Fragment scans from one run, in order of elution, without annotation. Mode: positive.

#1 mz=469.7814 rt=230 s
{"peaks": {"89.061": 34,"125.062": 6,"131.087": 6,"133.086": 38,"144.078": 9,"149.061": 10,"149.098": 6,"155.100": 8,"165.088": 6,"177.113": 17,"181.051": 5,"181.091": 6,"215.023": 6,"218.093": 6,"223.096": 5,"233.076": 11,"259.084": 7,"261.107": 20,"262.124": 6,"267.158": 6,"285.138": 7,"295.113": 5,"301.100": 6,"449.256": 10,"451.248": 8,"467.264": 100,"468.230": 12,"468.266": 26}}

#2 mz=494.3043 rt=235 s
{"peaks": {"73.031": 27,"80.053": 12,"89.061": 100,"102.069": 37,"111.074": 13,"124.082": 30,"133.085": 99,"137.060": 10,"146.094": 7,"149.061": 11,"151.039": 10,"177.114": 31,"181.049": 14,"221.140": 9,"233.080": 19,"243.119": 7,"265.141": 9,"267.156": 9,"281.137": 9,"283.155": 10,"285.107": 7,"293.133": 8,"295.154": 7,"301.105": 7,"475.247": 8,"491.219": 11,"491.264": 32,"492.262": 11}}

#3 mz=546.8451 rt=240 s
{"peaks": {"80.055": 3,"87.048": 4,"89.061": 30,"102.070": 6,"124.081": 4,"125.097": 3,"133.086": 31,"146.095": 4,"155.103": 3,"166.093": 5,"177.113": 17,"233.078": 20,"267.161": 4,"305.137": 4,"321.168": 4,"335.182": 5,"337.106": 100,"338.108": 17,"365.137": 3}}

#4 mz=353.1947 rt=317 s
{"peaks": {"95.087": 6,"105.070": 10,"107.086": 21,"109.101": 10,"119.089": 7,"123.078": 6,"125.096": 6,"133.104": 10,"135.083": 10,"135.116": 5,"137.096": 7,"141.090": 7,"145.099": 5,"165.092": 6,"173.137": 8,"199.065": 6,"261.099": 8,"333.209": 6,"335.185": 6,"351.215": 100,"353.196": 36}}

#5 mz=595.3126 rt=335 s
{"peaks": {"125.098": 12,"133.103": 4,"139.076": 5,"171.102": 4,"183.102": 4,"209.077": 12,"221.117": 5,"227.129": 11,"265.140": 4,"279.155": 15,"283.152": 5,"337.107": 17,"338.113": 7,"349.196": 5,"351.180": 6,"351.217": 6,"365.140": 5,"377.198": 5,"379.214": 4,"407.206": 18,"409.222": 11,"435.197": 12,"436.206": 5,"592.352": 11,"592.411": 11,"593.263": 7,"593.335": 49,"595.315": 100}}

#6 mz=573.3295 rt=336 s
{"peaks": {"121.100": 9,"123.081": 21,"125.098": 26,"139.076": 8,"143.107": 10,"149.060": 9,"151.076": 9,"151.112": 10,"155.108": 9,"171.102": 18,"189.113": 19,"213.112": 14,"227.129": 41,"245.139": 24,"261.110": 73,"275.202": 13,"335.188": 8,"335.221": 10,"337.106": 100,"338.107": 17,"363.210": 8,"365.137": 29,"369.228": 10,"435.238": 8,"556.326": 8,"570.337": 41,"571.325": 19,"573.322": 24}}

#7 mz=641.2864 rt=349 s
{"peaks": {"125.096": 3,"189.112": 3,"227.128": 52,"228.132": 9,"245.070": 8,"263.080": 21,"301.097": 10,"337.107": 5,"397.157": 3,"415.164": 12,"453.181": 87,"454.185": 16,"455.185": 4,"471.192": 36,"472.194": 11,"473.198": 3,"639.339": 6,"641.287": 100}}

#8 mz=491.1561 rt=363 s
{"peaks": {"105.034": 39,"149.060": 61,"150.064": 6,"179.002": 4,"197.013": 6,"215.023": 9,"267.055": 6,"285.065": 9,"334.098": 100,"335.100": 10,"345.065": 3,"371.081": 12,"389.092": 9,"475.108": 28,"476.112": 8}}

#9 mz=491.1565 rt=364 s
{"peaks": {"105.034": 41,"106.036": 3,"149.060": 59,"150.063": 5,"184.073": 7,"197.012": 8,"215.022": 9,"267.055": 6,"285.064": 11,"334.097": 100,"335.101": 11,"345.065": 4,"371.082": 12,"389.092": 9,"475.108": 28,"476.113": 7,"489.287": 3}}

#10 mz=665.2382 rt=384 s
{"peaks": {"89.061": 4,"189.115": 6,"193.122": 6,"227.128": 6,"331.186": 9,"333.205": 8,"335.226": 4,"337.104": 95,"338.108": 15,"347.223": 5,"349.197": 6,"350.240": 4,"351.120": 100,"351.191": 6,"352.125": 19,"353.128": 6,"353.193": 6,"355.275": 4,"365.137": 6,"365.165": 9,"367.182": 10,"369.199": 9,"371.211": 11,"385.187": 9,"389.216": 5,"393.206": 4,"662.387": 8,"663.426": 31}}

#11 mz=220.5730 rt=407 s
{"peaks": {"77.042": 9,"95.050": 15,"105.034": 100,"106.038": 4,"150.984": 19,"160.991": 17,"163.073": 5,"168.992": 11,"179.002": 33,"197.012": 52,"198.018": 3,"215.023": 69,"216.025": 5}}

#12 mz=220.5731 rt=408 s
{"peaks": {"56.969": 4,"77.041": 11,"95.051": 23,"105.035": 100,"106.038": 12,"149.989": 5,"150.984": 23,"160.993": 29,"168.996": 8,"179.001": 43,"197.012": 93,"215.023": 85,"216.027": 6,"217.071": 4}}

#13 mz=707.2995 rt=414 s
{"peaks": {"365.145": 100,"366.148": 24,"705.441": 24}}

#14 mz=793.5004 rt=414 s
{"peaks": {"89.063": 8,"102.071": 1,"121.068": 3,"124.084": 2,"131.074": 1,"133.089": 14,"144.081": 5,"147.084": 1,"155.103": 1,"165.095": 2,"166.094": 5,"177.116": 6,"188.109": 3,"210.123": 2,"221.143": 2,"232.138": 2,"247.211": 8,"248.216": 2,"291.238": 8,"292.244": 2,"363.189": 1,"407.213": 3,"451.242": 4,"495.268": 3,"790.485": 5,"791.008": 7,"791.508": 4,"793.496": 100}}

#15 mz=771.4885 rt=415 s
{"peaks": {"85.104": 1,"89.063": 9,"121.068": 3,"124.084": 2,"133.089": 14,"144.080": 4,"146.098": 2,"147.085": 2,"155.104": 2,"165.095": 2,"166.094": 5,"175.099": 1,"177.117": 8,"188.108": 3,"209.122": 1,"210.122": 1,"221.143": 3,"247.212": 9,"248.216": 2,"291.239": 8,"363.187": 2,"407.215": 3,"451.240": 3,"495.270": 3,"768.471": 6,"768.987": 6,"769.493": 4,"771.482": 100}}

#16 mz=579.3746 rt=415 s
{"peaks": {"85.103": 14,"89.063": 55,"102.069": 15,"121.068": 42,"133.089": 87,"144.081": 31,"147.084": 21,"149.101": 15,"165.094": 23,"166.093": 23,"177.116": 59,"209.083": 43,"221.142": 14,"247.210": 40,"291.236": 33,"337.214": 30,"355.225": 12,"363.186": 17,"365.145": 15,"366.151": 18,"391.220": 40,"393.234": 16,"407.212": 30,"435.206": 14,"451.241": 34,"495.267": 23,"576.336": 39,"577.349": 100}}

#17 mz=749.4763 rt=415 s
{"peaks": {"87.048": 1,"89.063": 7,"102.072": 2,"121.068": 4,"124.084": 2,"133.090": 13,"144.081": 5,"146.099": 1,"147.085": 2,"155.104": 2,"165.096": 2,"166.095": 4,"175.102": 1,"177.117": 7,"188.109": 3,"210.123": 2,"221.144": 2,"247.212": 8,"248.216": 2,"291.240": 6,"292.242": 2,"407.216": 3,"451.243": 4,"495.273": 3,"746.461": 6,"746.970": 5,"747.476": 4,"749.472": 100}}

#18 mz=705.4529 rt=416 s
{"peaks": {"87.048": 2,"89.063": 6,"102.071": 2,"121.068": 3,"124.084": 3,"133.090": 12,"144.081": 3,"147.084": 2,"165.096": 2,"166.095": 3,"177.117": 7,"188.109": 2,"221.145": 2,"247.213": 7,"248.216": 2,"291.240": 6,"292.243": 2,"337.214": 2,"365.146": 42,"366.149": 7,"407.215": 2,"451.244": 3,"495.270": 2,"702.433": 7,"702.937": 5,"703.441": 3,"705.445": 100}}

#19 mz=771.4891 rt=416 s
{"peaks": {"87.048": 2,"89.063": 7,"102.069": 1,"121.069": 3,"124.084": 2,"133.090": 15,"144.081": 4,"147.085": 2,"165.095": 2,"166.096": 5,"177.117": 8,"188.108": 2,"209.123": 1,"210.124": 2,"221.144": 3,"232.137": 1,"247.213": 9,"248.218": 2,"265.171": 1,"291.241": 6,"363.189": 2,"407.213": 3,"451.245": 4,"495.273": 3,"768.478": 6,"768.986": 6,"769.497": 4,"771.486": 100}}

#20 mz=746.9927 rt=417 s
{"peaks": {"85.105": 9,"87.047": 12,"89.063": 49,"102.072": 8,"121.068": 18,"124.084": 11,"131.074": 8,"133.090": 100,"144.081": 31,"147.084": 12,"155.103": 9,"163.115": 8,"165.095": 16,"166.095": 23,"175.102": 9,"177.116": 50,"188.108": 12,"209.123": 10,"210.123": 10,"221.145": 16,"247.213": 56,"248.216": 11,"291.239": 48,"292.241": 10,"407.215": 18,"451.243": 21,"483.381": 17,"495.271": 13}}

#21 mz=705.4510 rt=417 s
{"peaks": {"89.064": 7,"102.072": 2,"121.069": 4,"124.085": 2,"133.090": 11,"144.082": 3,"146.097": 1,"147.085": 2,"155.104": 1,"165.096": 2,"166.096": 3,"177.118": 5,"188.109": 2,"221.146": 1,"247.213": 7,"248.217": 1,"291.241": 5,"363.187": 1,"365.148": 25,"366.150": 5,"407.217": 3,"451.245": 3,"495.273": 2,"539.298": 1,"702.437": 7,"702.940": 5,"703.443": 3,"705.447": 100}}

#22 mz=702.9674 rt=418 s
{"peaks": {"85.105": 10,"87.049": 11,"89.064": 58,"102.073": 10,"121.069": 26,"124.085": 13,"131.074": 8,"133.090": 100,"144.082": 35,"147.084": 20,"149.100": 11,"155.105": 9,"165.096": 20,"166.096": 33,"177.117": 55,"188.110": 14,"210.125": 11,"221.146": 16,"232.137": 9,"247.213": 68,"248.216": 12,"291.241": 58,"292.243": 10,"365.148": 95,"407.217": 28,"451.245": 23,"495.273": 15,"539.300": 8}}

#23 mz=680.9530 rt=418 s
{"peaks": {"85.105": 4,"87.048": 6,"89.064": 28,"102.072": 6,"121.068": 16,"124.085": 7,"131.075": 4,"133.090": 47,"144.082": 17,"147.086": 8,"149.100": 5,"165.096": 10,"166.095": 13,"177.118": 24,"188.109": 8,"221.146": 7,"247.213": 30,"248.217": 5,"291.241": 22,"337.115": 42,"338.117": 9,"363.187": 5,"365.148": 100,"366.150": 24,"407.219": 12,"451.244": 12,"495.271": 8,"677.465": 5}}

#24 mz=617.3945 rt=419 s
{"peaks": {"89.064": 6,"102.071": 1,"121.069": 4,"133.090": 8,"144.081": 2,"147.084": 2,"165.095": 2,"166.096": 2,"177.117": 4,"221.145": 1,"247.213": 6,"248.217": 1,"291.241": 3,"319.235": 2,"393.982": 1,"407.214": 2,"413.988": 1,"451.244": 2,"456.001": 1,"476.007": 2,"478.002": 3,"495.269": 1,"540.021": 8,"558.033": 3,"614.379": 9,"614.883": 7,"615.382": 4,"617.390": 100}}

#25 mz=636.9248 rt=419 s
{"peaks": {"85.106": 15,"87.047": 11,"89.064": 68,"102.072": 17,"121.069": 39,"124.084": 16,"133.090": 100,"144.081": 39,"147.087": 23,"149.099": 11,"163.115": 11,"165.096": 25,"166.096": 32,"177.117": 52,"188.109": 14,"210.126": 12,"221.145": 18,"247.213": 83,"248.218": 11,"291.240": 47,"337.114": 45,"338.117": 17,"363.190": 13,"407.217": 31,"451.244": 33,"495.271": 21,"633.440": 20,"634.439": 13}}

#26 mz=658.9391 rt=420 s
{"peaks": {"71.091": 6,"85.105": 11,"89.063": 44,"102.071": 7,"121.069": 26,"124.085": 7,"131.075": 8,"133.090": 73,"135.085": 7,"144.082": 22,"147.085": 9,"149.100": 12,"165.096": 14,"166.095": 18,"175.102": 9,"177.118": 38,"188.110": 8,"221.144": 10,"247.212": 44,"248.218": 9,"291.239": 41,"292.246": 9,"363.189": 8,"365.147": 100,"366.152": 14,"407.215": 15,"451.244": 22,"495.271": 12}}

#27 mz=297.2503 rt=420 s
{"peaks": {"67.058": 6,"79.058": 9,"81.074": 27,"83.088": 7,"91.058": 5,"93.073": 12,"95.089": 40,"97.105": 5,"107.090": 10,"109.105": 23,"113.064": 5,"119.089": 4,"121.105": 8,"123.120": 6,"127.115": 6,"131.089": 5,"133.105": 7,"135.121": 16,"137.136": 5,"147.121": 6,"149.137": 10,"153.132": 5,"155.146": 29,"169.127": 100,"170.131": 13,"245.076": 5,"251.244": 5,"279.240": 7}}

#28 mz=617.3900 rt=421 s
{"peaks": {"89.063": 4,"121.068": 3,"133.090": 7,"144.081": 3,"147.084": 2,"165.095": 2,"177.117": 4,"247.212": 6,"291.239": 3,"319.234": 59,"320.237": 13,"393.982": 2,"407.213": 2,"413.989": 2,"451.240": 3,"456.001": 3,"476.004": 2,"478.001": 5,"495.269": 2,"540.021": 12,"558.031": 5,"614.378": 10,"614.881": 6,"615.379": 4,"617.388": 100}}

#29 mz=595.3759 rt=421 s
{"peaks": {"85.105": 1,"89.063": 5,"121.069": 3,"124.085": 2,"133.089": 7,"135.084": 1,"144.081": 3,"146.098": 1,"147.085": 1,"149.101": 1,"165.094": 1,"166.094": 1,"169.127": 2,"177.116": 3,"247.212": 6,"279.240": 3,"291.239": 3,"297.250": 2,"319.232": 1,"363.187": 1,"407.212": 2,"451.242": 3,"495.268": 2,"592.366": 9,"592.869": 7,"593.370": 5,"593.865": 1,"595.374": 100}}

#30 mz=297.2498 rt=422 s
{"peaks": {"67.058": 10,"79.058": 6,"81.073": 26,"91.057": 6,"93.073": 12,"95.088": 40,"97.068": 5,"105.073": 5,"107.089": 11,"109.105": 25,"119.089": 5,"121.104": 9,"123.121": 6,"125.101": 5,"127.114": 7,"133.104": 5,"135.120": 12,"137.136": 5,"139.115": 6,"149.137": 6,"153.132": 6,"155.147": 26,"169.127": 100,"169.163": 7,"170.130": 10,"183.143": 5,"251.243": 7,"279.240": 8}}

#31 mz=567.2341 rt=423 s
{"peaks": {"89.061": 1,"109.103": 1,"121.069": 1,"133.090": 2,"144.083": 1,"149.065": 1,"149.098": 1,"163.079": 1,"177.115": 2,"233.084": 2,"241.223": 1,"247.211": 1,"291.240": 1,"347.119": 18,"348.122": 3,"349.123": 1,"371.230": 1,"375.143": 1,"407.216": 1,"445.195": 13,"446.197": 3,"451.246": 1,"549.356": 1,"563.877": 2,"564.375": 2,"564.870": 1,"565.356": 2,"567.235": 100}}

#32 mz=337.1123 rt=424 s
{"peaks": {"109.104": 9,"121.105": 4,"169.160": 5,"183.144": 7,"192.178": 4,"231.095": 5,"335.195": 13,"337.113": 100}}

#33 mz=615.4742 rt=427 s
{"peaks": {"319.232": 100,"320.235": 22}}

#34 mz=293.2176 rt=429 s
{"peaks": {"79.057": 8,"81.038": 6,"81.072": 5,"83.054": 5,"91.058": 7,"93.073": 11,"95.052": 38,"95.088": 10,"97.066": 4,"107.087": 10,"109.104": 4,"119.088": 4,"121.103": 10,"123.085": 5,"131.088": 9,"135.086": 4,"135.121": 8,"145.105": 9,"147.085": 5,"149.100": 9,"151.115": 100,"152.118": 7,"153.131": 6,"163.117": 9,"165.130": 5,"177.132": 6,"275.204": 6,"293.220": 6}}

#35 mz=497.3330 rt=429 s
{"peaks": {"71.088": 1,"85.106": 1,"89.062": 8,"95.088": 2,"109.069": 1,"109.105": 1,"123.119": 3,"133.089": 8,"135.085": 2,"149.100": 1,"177.116": 3,"217.146": 1,"233.078": 1,"241.223": 5,"289.170": 1,"353.205": 1,"371.221": 1,"375.204": 1,"472.316": 1,"472.810": 1,"477.317": 1,"494.265": 2,"494.323": 17,"494.582": 2,"494.827": 11,"495.329": 6,"495.582": 1,"497.334": 100}}

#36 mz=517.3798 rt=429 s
{"peaks": {"71.090": 2,"85.105": 2,"89.063": 7,"95.090": 2,"97.103": 2,"107.087": 2,"121.067": 2,"121.104": 1,"124.084": 2,"125.100": 2,"133.090": 9,"151.118": 1,"165.095": 1,"166.095": 2,"177.114": 2,"188.110": 1,"189.115": 3,"221.144": 1,"227.131": 5,"233.155": 1,"245.144": 4,"277.107": 1,"311.266": 1,"494.314": 1,"497.358": 1,"515.344": 7,"515.382": 9,"517.384": 100}}

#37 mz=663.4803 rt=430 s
{"peaks": {"133.088": 1,"184.078": 2,"261.225": 1,"319.232": 1,"337.115": 1,"365.145": 21,"365.242": 1,"366.148": 4,"367.150": 1,"661.464": 11,"661.912": 1,"663.482": 100}}

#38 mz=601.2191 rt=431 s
{"peaks": {"89.063": 2,"133.089": 2,"163.079": 1,"177.114": 1,"233.083": 19,"234.086": 2,"261.116": 1,"319.232": 1,"365.147": 2,"381.103": 21,"382.106": 5,"383.109": 1,"479.179": 6,"480.185": 2,"599.368": 2,"601.219": 100}}

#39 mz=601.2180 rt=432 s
{"peaks": {"89.062": 2,"105.037": 1,"133.089": 2,"149.062": 1,"177.117": 1,"233.083": 17,"234.087": 2,"261.114": 1,"365.146": 1,"381.103": 20,"382.106": 5,"383.109": 1,"409.133": 1,"421.136": 1,"479.179": 11,"480.181": 3,"481.182": 1,"599.372": 1,"601.218": 100}}

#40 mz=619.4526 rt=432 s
{"peaks": {"133.088": 1,"289.947": 1,"319.231": 3,"320.234": 1,"321.240": 1,"331.961": 1,"351.967": 1,"353.963": 1,"373.972": 1,"393.979": 3,"413.985": 2,"415.980": 2,"455.997": 2,"457.991": 1,"476.003": 3,"478.000": 5,"540.019": 14,"541.019": 1,"558.029": 5,"617.437": 9,"619.454": 100}}

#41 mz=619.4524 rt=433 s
{"peaks": {"319.232": 1,"331.959": 1,"351.965": 1,"353.965": 1,"393.980": 2,"413.985": 2,"415.982": 1,"455.997": 2,"457.993": 1,"476.004": 2,"478.000": 4,"540.018": 10,"541.017": 1,"558.029": 4,"617.435": 5,"619.453": 100}}

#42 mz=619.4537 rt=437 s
{"peaks": {"393.979": 1,"413.983": 1,"415.983": 1,"455.997": 1,"476.005": 1,"478.000": 2,"540.018": 5,"558.028": 2,"617.438": 1,"619.454": 100}}

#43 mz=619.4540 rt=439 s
{"peaks": {"393.979": 1,"476.004": 1,"478.000": 1,"540.018": 4,"558.030": 1,"619.454": 100}}

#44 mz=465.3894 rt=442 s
{"peaks": {"71.089": 10,"85.105": 25,"89.063": 99,"90.067": 6,"95.088": 4,"99.119": 3,"107.077": 3,"113.136": 5,"117.094": 4,"125.099": 4,"127.151": 4,"133.090": 100,"134.093": 11,"135.107": 4,"144.080": 4,"177.117": 34,"195.128": 7,"239.154": 7,"274.187": 3,"283.183": 14,"289.170": 7,"294.318": 4,"318.217": 4,"331.183": 4,"333.194": 9,"377.223": 4,"413.306": 3,"463.310": 17}}

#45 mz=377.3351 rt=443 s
{"peaks": {"69.067": 5,"71.091": 20,"85.104": 25,"89.063": 100,"107.071": 6,"127.152": 4,"133.089": 50,"134.096": 6,"149.062": 14,"149.133": 5,"151.101": 12,"177.116": 14,"195.127": 40,"230.159": 6}}

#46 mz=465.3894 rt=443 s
{"peaks": {"71.089": 11,"85.104": 30,"86.108": 3,"87.047": 4,"89.062": 76,"95.089": 3,"97.103": 4,"99.122": 5,"107.072": 4,"109.102": 3,"111.119": 3,"113.137": 5,"127.150": 3,"133.089": 100,"139.079": 3,"149.100": 3,"151.103": 3,"177.116": 29,"178.119": 3,"183.214": 4,"195.127": 5,"239.154": 14,"252.177": 6,"274.187": 6,"283.184": 17,"375.207": 3,"377.222": 5,"463.314": 18}}

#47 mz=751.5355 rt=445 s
{"peaks": {"751.535": 100}}

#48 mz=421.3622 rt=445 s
{"peaks": {"71.075": 4,"71.089": 6,"85.104": 40,"89.062": 100,"121.105": 5,"133.089": 72,"134.095": 7,"135.120": 4,"151.100": 9,"152.998": 5,"162.982": 4,"177.117": 12,"180.993": 9,"183.215": 5,"195.126": 9,"233.071": 4,"239.154": 24,"240.159": 6,"252.176": 4,"274.186": 10,"355.227": 7,"377.216": 4}}

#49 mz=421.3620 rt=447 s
{"peaks": {"134.987": 9,"152.998": 39,"162.983": 32,"180.993": 100,"181.996": 3,"199.005": 15,"237.057": 6}}

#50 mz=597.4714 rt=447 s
{"peaks": {"71.089": 6,"85.104": 11,"87.047": 4,"89.063": 61,"99.119": 4,"111.121": 5,"113.135": 5,"117.093": 7,"127.151": 6,"131.074": 3,"133.089": 100,"134.093": 7,"177.116": 41,"178.120": 3,"183.215": 12,"221.143": 5,"227.134": 10,"271.269": 4,"318.214": 3,"371.242": 6,"384.256": 11,"384.753": 4,"415.264": 6}}

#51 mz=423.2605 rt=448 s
{"peaks": {"134.987": 11,"152.998": 45,"162.983": 34,"180.993": 100,"181.997": 4,"199.004": 15,"237.057": 4}}

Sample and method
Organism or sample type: Homo sapiens
Acquired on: maXis
Preparation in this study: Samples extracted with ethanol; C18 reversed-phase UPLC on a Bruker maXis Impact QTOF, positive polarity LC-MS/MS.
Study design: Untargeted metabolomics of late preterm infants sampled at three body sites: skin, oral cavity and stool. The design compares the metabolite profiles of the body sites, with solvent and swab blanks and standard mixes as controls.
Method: C18 RP-UPLC maXis Impact positive mode
Clinical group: healthy late preterm infant
Material: oral cavity swab
